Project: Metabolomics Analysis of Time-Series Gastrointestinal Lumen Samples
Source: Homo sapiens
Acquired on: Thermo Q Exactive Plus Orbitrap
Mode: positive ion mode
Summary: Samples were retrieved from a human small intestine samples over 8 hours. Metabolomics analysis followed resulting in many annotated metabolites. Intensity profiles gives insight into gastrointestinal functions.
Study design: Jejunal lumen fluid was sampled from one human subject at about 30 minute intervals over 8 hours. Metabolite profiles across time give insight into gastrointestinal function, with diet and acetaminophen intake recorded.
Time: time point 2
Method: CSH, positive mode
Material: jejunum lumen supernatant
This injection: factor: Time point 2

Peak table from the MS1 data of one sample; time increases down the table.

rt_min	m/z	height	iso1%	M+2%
7.66	241.2229	8.0e4	-	-
7.66	214.1128	2.2e5	-	-
7.66	676.8666	1.3e5	-	-
7.67	196.1619	1.6e5	-	-
7.68	142.0043	3.1e5	-	-
7.68	214.1518	2.7e5	-	-
7.68	626.3508	1.4e5	-	-
7.68	381.2990	8.8e4	-	-
7.69	196.1808	1.5e5	-	-
7.69	158.0199	1.2e5	-	-
7.69	232.1151	9.2e4	-	-
7.70	354.8957	1.4e5	-	-
7.70	319.2449	9.1e4	-	-
7.71	128.9539	1.2e5	-	-
7.71	360.3249	9.5e4	-	-
7.71	152.9477	8.1e4	-	-
7.72	649.4680	2.7e5	-	-
7.72	198.1968	1.2e5	-	-
7.72	304.2622	1.2e5	-	-
7.72	140.0688	1.0e5	-	-
7.72	805.5529	9.4e4	-	-
7.73	213.2285	1.8e5	-	-
7.74	466.8867	2.0e5	-	-
7.74	214.0643	1.3e5	-	-
7.75	196.2192	1.0e5	-	-
7.75	158.0637	8.8e4	-	-
7.76	140.9978	1.2e5	-	-
7.76	233.1223	1.0e5	-	-
7.76	431.9185	8.4e4	-	-
7.76	424.8981	2.3e5	-	-
7.76	478.8452	1.5e5	-	-
7.76	159.0271	1.5e5	-	-
7.76	180.1601	1.3e5	-	-
7.76	589.5187	1.2e5	-	-
7.76	431.2399	1.0e5	-	-
7.78	196.1803	1.9e5	-	-
7.78	312.2545	9.1e4	-	-
7.78	228.1971	7.7e4	-	-
7.79	186.0542	7.7e4	-	-
7.80	198.1964	1.2e5	-	-
7.81	215.1058	1.2e5	-	-
7.81	234.1158	9.4e4	-	-
7.81	278.2492	9.2e4	-	-
7.82	641.5639	1.7e5	-	-
7.82	214.1162	1.7e5	-	-
7.82	195.1865	1.4e5	-	-
7.82	209.2020	1.3e5	-	-
7.82	699.6503	1.3e5	-	-
7.82	1217.0288	1.3e5	-	-
7.83	679.5658	2.1e5	63	-
7.83	1010.7907	2.0e5	43	-
7.83	122.0968	9.8e4	-	-
7.83	168.1237	8.6e4	-	-
7.83	616.5595	8.5e4	-	-
7.83	1216.0255	8.0e4	-	-
7.83	656.5839	2.6e5	41	-
7.83	685.6355	2.1e5	-	-
7.83	130.1618	1.3e5	-	-
7.83	677.5138	9.9e4	-	-
7.83	655.5797	7.8e4	-	-
7.84	200.9528	9.5e4	-	-
7.85	615.5565	3.8e5	-	-
7.85	159.0272	1.3e5	-	-
7.85	670.6155	8.8e4	-	-
7.86	643.5884	3.9e5	31	-
7.86	684.6331	3.8e5	-	-
7.86	1009.7869	2.6e5	-	-
7.86	661.5402	2.6e5	-	-
7.86	698.6470	2.6e5	-	-
7.86	449.1555	1.2e5	-	-
7.86	166.0981	8.9e4	-	-
7.86	158.0353	1.2e5	-	-
7.86	597.5256	9.5e4	-	-
7.86	381.2987	9.2e4	-	-
7.86	644.8503	8.6e4	-	-
7.88	214.1095	3.8e5	-	-
7.88	172.1338	1.2e5	-	-
7.88	210.0591	1.1e5	-	-
7.88	158.0198	1.1e5	-	-
7.89	772.2761	2.1e5	75	53
7.89	422.3278	1.1e5	-	-
7.90	227.2073	1.2e5	-	-
7.90	158.0352	1.3e5	-	-
7.90	196.1191	1.0e5	-	-
7.90	241.2229	8.6e4	-	-
7.93	602.8616	1.1e5	-	-
7.93	157.9911	9.4e4	-	-
7.93	786.8421	8.7e4	-	-
7.93	264.9298	7.7e4	-	-
7.93	310.2387	8.6e4	-	-
7.94	769.4530	1.7e5	64	-
7.94	692.8367	1.1e5	-	-
7.94	450.3427	8.7e4	-	-
7.95	158.0645	8.1e4	-	-
7.96	160.0317	9.4e4	-	-
7.96	666.8380	8.8e4	-	-
7.98	214.0594	1.3e5	-	-
7.98	592.8334	1.1e5	-	-
7.99	196.1810	1.5e5	-	-
7.99	196.2218	1.2e5	-	-
7.99	166.1596	8.1e4	-	-
7.99	214.0677	1.8e5	-	-
7.99	156.1390	9.6e4	-	-
7.99	312.2545	9.1e4	-	-
7.99	233.1226	8.3e4	-	-
7.99	432.2404	7.9e4	-	-
8.02	198.1786	1.8e5	-	-
8.02	482.8580	8.5e4	-	-
8.02	414.8700	1.1e5	-	-
8.02	198.1341	9.5e4	-	-
8.03	217.0986	8.9e4	-	-
8.03	241.2229	8.8e4	-	-
8.05	284.9113	1.3e5	-	-
8.05	159.0272	1.3e5	-	-
8.07	196.1809	1.8e5	-	-
8.07	198.1970	1.3e5	-	-
8.09	198.1365	8.1e4	-	-
8.10	196.1205	1.0e5	-	-
8.10	734.8275	8.6e4	-	-
8.11	214.0610	1.1e5	-	-
8.11	285.2909	9.0e4	-	-
8.11	151.0971	2.1e5	-	-
8.11	158.0198	1.1e5	-	-
8.11	906.2629	8.9e4	-	-
8.12	366.3743	1.3e5	-	-
8.12	124.0874	1.2e5	-	-
8.12	196.2194	1.1e5	-	-
8.13	196.1789	1.3e5	-	-
8.13	319.2449	1.1e5	-	-
8.13	130.1631	1.1e5	-	-
8.13	132.1388	1.0e5	-	-
8.13	227.9561	9.8e4	-	-
8.13	157.9920	9.0e4	-	-
8.14	214.9575	1.8e5	-	-
8.14	354.8958	1.5e5	-	-
8.14	215.1058	1.2e5	-	-
8.14	159.0270	1.2e5	-	-
8.15	649.5192	1.8e5	-	-
8.15	556.8622	1.8e5	-	-
8.16	180.1026	1.6e5	-	-
8.16	214.1129	1.5e5	-	-
8.16	227.2074	1.4e5	-	-
8.16	369.3524	1.2e5	-	-
8.16	228.2335	1.1e5	-	-
8.16	879.7118	1.0e5	-	-
8.16	256.0472	9.4e4	-	-
8.16	241.2230	8.1e4	-	-
8.17	213.2285	1.9e5	-	-
8.17	122.0968	1.1e5	-	-
8.17	214.0360	4.7e5	-	-
8.18	878.7095	2.2e5	-	-
8.18	186.0450	8.6e4	-	-
8.18	198.2356	8.5e4	-	-
8.21	159.0270	1.1e5	-	-
8.21	223.2174	9.2e4	-	-
8.21	214.0679	1.8e5	-	-
8.21	199.1813	1.0e5	-	-
8.22	278.2492	9.7e4	-	-
8.22	160.0316	9.3e4	-	-
8.22	167.0346	8.6e4	-	-
8.24	186.0547	8.3e4	-	-
8.24	350.2318	8.3e4	-	-
8.25	213.1918	8.3e4	-	-
8.26	534.8741	1.9e5	-	-
8.26	214.0644	1.9e5	-	-
8.26	283.2833	7.6e4	-	-
8.27	152.1440	9.2e4	-	-
8.27	647.5611	3.2e5	47	-
8.27	792.6757	1.5e5	-	-
8.27	302.1415	1.2e5	-	-
8.27	359.3279	9.7e4	-	-
8.27	312.2547	8.5e4	-	-
8.27	217.0989	7.3e4	-	-
8.28	214.1095	2.6e5	-	-
8.29	196.1598	1.7e5	-	-
8.29	158.0198	1.3e5	-	-
8.29	234.1160	8.7e4	-	-
8.29	663.5348	8.4e4	-	-
8.29	450.3426	8.1e4	-	-
8.30	214.0679	2.0e5	-	-
8.30	214.9575	1.8e5	-	-
8.30	187.1269	1.2e5	-	-
8.30	186.0550	8.8e4	-	-
8.30	158.0646	8.6e4	-	-
8.30	214.1170	1.4e5	-	-
8.30	592.8330	8.7e4	-	-
8.32	343.3331	2.1e5	-	-
8.32	142.1595	1.3e5	-	-
8.33	304.2621	1.5e5	-	-
8.33	292.2270	9.7e4	-	-
8.33	220.1683	9.1e4	-	-
8.33	624.8497	8.9e4	-	-
8.33	626.3509	1.7e5	25	-
8.33	490.8709	1.0e5	-	-
8.34	186.0450	7.9e4	-	-
8.35	600.8472	8.0e4	-	-
8.36	196.1808	1.7e5	-	-
8.36	243.9424	1.1e5	-	-
8.36	431.2393	1.1e5	-	-
8.36	196.1193	1.1e5	-	-
